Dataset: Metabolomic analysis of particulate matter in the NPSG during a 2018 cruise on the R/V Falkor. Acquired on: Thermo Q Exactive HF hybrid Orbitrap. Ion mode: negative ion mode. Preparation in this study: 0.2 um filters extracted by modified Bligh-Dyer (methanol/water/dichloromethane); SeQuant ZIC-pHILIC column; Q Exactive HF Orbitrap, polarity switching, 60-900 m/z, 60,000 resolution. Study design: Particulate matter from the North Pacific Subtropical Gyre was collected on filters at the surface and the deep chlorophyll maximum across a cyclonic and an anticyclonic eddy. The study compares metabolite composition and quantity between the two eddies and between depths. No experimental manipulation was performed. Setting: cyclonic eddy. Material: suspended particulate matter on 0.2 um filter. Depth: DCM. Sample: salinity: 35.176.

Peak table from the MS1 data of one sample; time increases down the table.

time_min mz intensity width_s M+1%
20.07 130.040 6.1e5 4 -
20.07 157.051 5.7e5 9 -
20.07 133.051 4.9e5 7 -
20.07 162.067 4.3e5 4 -
20.07 93.008 4.2e5 4 -
20.07 121.040 4.0e5 8 -
20.07 149.046 3.3e5 5 -
20.07 177.078 3.2e5 27 -
20.07 161.046 2.9e5 4 -
20.07 216.089 2.7e5 6 -
20.07 172.062 2.4e5 7 -
20.07 69.008 2.4e5 6 -
20.07 187.062 2.3e5 6 -
20.07 123.019 1.6e5 6 -
20.07 133.040 1.5e5 4 -
20.08 549.319 3.2e5 11 -
20.08 443.354 2.6e5 35 -
20.08 792.244 1.7e5 5 -
20.08 525.832 1.7e5 6 -
20.08 182.923 1.7e5 12 -
20.08 96.969 1.6e5 9 -
20.10 458.859 3.9e5 40 -
20.11 580.814 3.3e5 11 -
20.11 114.019 2.4e5 32 -
20.11 202.073 1.9e5 12 -
20.11 101.034 1.7e5 24 -
20.13 61.017 6.2e5 14 -
20.13 129.055 2.2e5 16 -
20.13 284.408 2.1e5 7 -
20.13 284.905 2.1e5 12 -
20.13 61.009 2.0e5 11 -
20.13 157.015 1.3e5 14 -
20.13 161.952 1.3e5 8 -
20.14 251.421 2.3e5 17 -
20.14 431.869 2.1e5 10 -
20.14 349.884 1.8e5 14 -
20.16 443.853 1.9e5 28 -
20.16 71.982 1.5e5 8 -
20.17 337.889 3.5e5 21 -
20.17 61.036 2.9e5 61 -
20.17 251.919 2.0e5 11 -
20.19 354.892 1.9e5 14 -
20.19 273.925 1.6e5 18 -
20.20 434.844 3.9e5 48 -
20.20 463.850 2.9e5 34 -
20.20 527.832 2.0e5 7 -
20.20 94.913 1.6e5 12 -
20.22 180.926 3.6e5 55 -
20.22 390.871 3.3e5 32 -
20.22 569.315 2.9e5 13 -
20.22 392.855 2.4e5 52 -
20.22 140.046 1.9e5 6 -
20.22 113.034 1.8e5 5 -
20.22 115.039 1.5e5 9 -
20.23 140.965 6.7e5 18 -
20.23 549.319 3.6e5 57 -
20.23 227.338 3.4e5 13 -
20.23 94.004 2.5e5 12 -
20.23 82.974 2.2e5 32 -
20.23 138.030 1.8e5 4 -
20.23 84.008 1.6e5 7 -
20.23 228.867 1.4e5 7 -
20.25 257.931 1.6e5 4 -
20.26 711.432 1.6e5 10 -
20.28 720.769 2.2e5 21 -
20.28 239.930 2.0e5 4 -
20.28 258.909 1.6e5 7 -
20.29 708.268 3.5e5 8 -
20.29 99.019 3.1e5 32 -
20.29 315.902 3.1e5 7 -
20.29 237.932 1.8e5 17 -
20.31 291.896 6.0e5 48 -
20.31 108.019 3.7e5 26 -
20.31 352.863 3.2e5 26 -
20.31 164.046 2.4e5 24 -
20.31 161.046 2.4e5 21 -
20.31 402.373 2.1e5 12 -
20.31 61.037 1.7e5 7 -
20.32 357.386 4.0e5 51 -
20.32 250.940 1.9e5 5 -
20.33 66.009 5.9e5 14 -
20.33 450.842 5.4e5 36 -
20.33 357.885 4.4e5 24 -
20.33 173.046 2.8e5 43 -
20.33 60.974 2.2e5 13 -
20.33 419.868 1.8e5 5 -
20.35 91.021 2.7e5 32 -
20.35 74.961 2.0e5 11 -
20.37 503.825 5.7e5 5 -
20.37 676.111 2.9e5 7 -
20.37 243.919 2.4e5 38 -
20.37 768.738 2.3e5 7 -
20.37 157.123 2.0e5 33 -
20.38 651.784 2.2e5 9 -
20.39 410.867 4.1e5 22 -
20.39 119.024 3.8e5 8 -
20.39 116.024 3.1e5 12 -
20.39 257.931 1.9e5 5 -
20.39 653.794 1.9e5 16 -
20.39 76.969 1.7e5 5 -
20.39 96.969 1.6e5 7 -
20.41 516.832 3.0e5 52 -
20.41 376.869 2.7e5 7 -
20.41 458.831 2.3e5 23 -
20.41 752.758 2.1e5 19 -
20.42 273.926 1.9e5 8 -
20.44 61.017 4.7e5 5 -
20.44 138.066 3.9e5 5 -
20.44 186.078 3.6e5 20 -
20.44 146.071 3.0e5 18 -
20.44 137.035 2.8e5 41 -
20.44 172.062 2.7e5 15 -
20.44 160.051 2.7e5 20 -
20.44 409.855 2.6e5 10 -
20.44 216.089 2.2e5 20 -
20.44 202.073 2.2e5 24 -
20.44 120.019 2.2e5 4 -
20.44 80.916 1.9e5 9 -
20.45 130.040 6.3e5 19 -
20.45 175.062 4.1e5 17 -
20.45 124.051 3.7e5 25 -
20.45 93.008 3.6e5 37 -
20.45 111.019 3.1e5 13 -
20.45 177.947 3.0e5 38 -
20.45 166.061 2.5e5 17 -
20.45 140.046 1.9e5 12 -
20.45 143.107 1.7e5 13 -
20.45 284.408 1.7e5 6 -
20.47 610.824 2.4e5 12 -
20.47 251.422 1.7e5 9 -
20.47 99.044 1.6e5 4 -
20.47 115.039 1.4e5 12 -
20.48 354.892 2.6e5 5 -
20.48 311.882 1.7e5 20 -
20.50 769.771 2.7e5 26 -
20.50 735.749 2.3e5 12 -
20.50 61.009 2.2e5 9 -
20.51 470.838 3.8e5 35 -
20.51 94.029 2.1e5 10 -
20.51 416.900 1.8e5 7 -
20.51 135.055 1.8e5 7 -
20.51 87.044 1.8e5 13 -
20.53 621.792 6.4e5 17 -
20.53 780.741 4.1e5 13 -
20.53 284.899 3.6e5 37 -
20.53 716.789 3.6e5 20 -
20.53 82.974 2.6e5 4 -
20.53 484.833 2.2e5 18 -
20.53 568.303 1.9e5 5 -
20.53 139.975 1.5e5 7 -
20.54 410.368 5.2e5 11 -
20.54 61.027 3.2e5 53 -
20.54 349.390 3.1e5 28 -
20.54 207.953 2.7e5 6 -
20.54 443.354 2.6e5 7 60
20.54 114.019 2.4e5 14 -
20.54 878.710 2.4e5 19 -
20.54 694.266 2.3e5 15 -
20.54 166.061 1.7e5 4 -
20.56 284.408 1.8e5 7 -
20.57 351.874 2.0e5 5 -
20.59 418.841 3.8e5 17 -
20.59 337.390 3.5e5 6 -
20.59 808.059 2.8e5 8 -
20.59 185.975 2.7e5 35 -
20.59 237.932 2.2e5 12 -
20.59 708.270 2.2e5 11 -
20.59 774.728 2.0e5 7 -
20.60 463.850 2.8e5 12 -
20.60 588.799 2.7e5 19 -
20.60 152.046 2.5e5 9 -
20.62 417.857 5.6e5 28 -
20.62 390.373 4.5e5 5 -
20.62 273.925 2.5e5 16 -
20.62 146.071 1.4e5 12 -
20.63 335.398 2.9e5 22 -
20.63 206.911 2.1e5 28 -
20.63 73.028 1.6e5 6 -
20.65 516.333 3.9e5 39 -
20.65 496.337 3.7e5 46 -
20.65 651.783 2.3e5 6 -
20.65 95.985 1.9e5 7 -
20.65 100.039 1.6e5 31 -
20.66 576.803 4.2e5 10 -
20.66 304.404 3.4e5 31 -
20.66 739.429 2.6e5 8 -
20.66 708.764 2.2e5 12 -
20.66 283.264 1.5e5 8 -
20.68 402.373 2.9e5 13 -
20.68 614.303 2.9e5 10 -
20.68 780.233 2.3e5 12 -
20.68 486.856 1.9e5 12 -
20.69 110.035 5.7e5 9 -
20.69 149.046 4.7e5 7 -
20.69 133.051 4.6e5 4 -
20.69 111.055 4.4e5 5 -
20.69 125.035 4.0e5 10 -
20.69 527.832 3.0e5 24 -
20.69 150.030 2.6e5 9 -
20.69 114.019 2.2e5 4 -
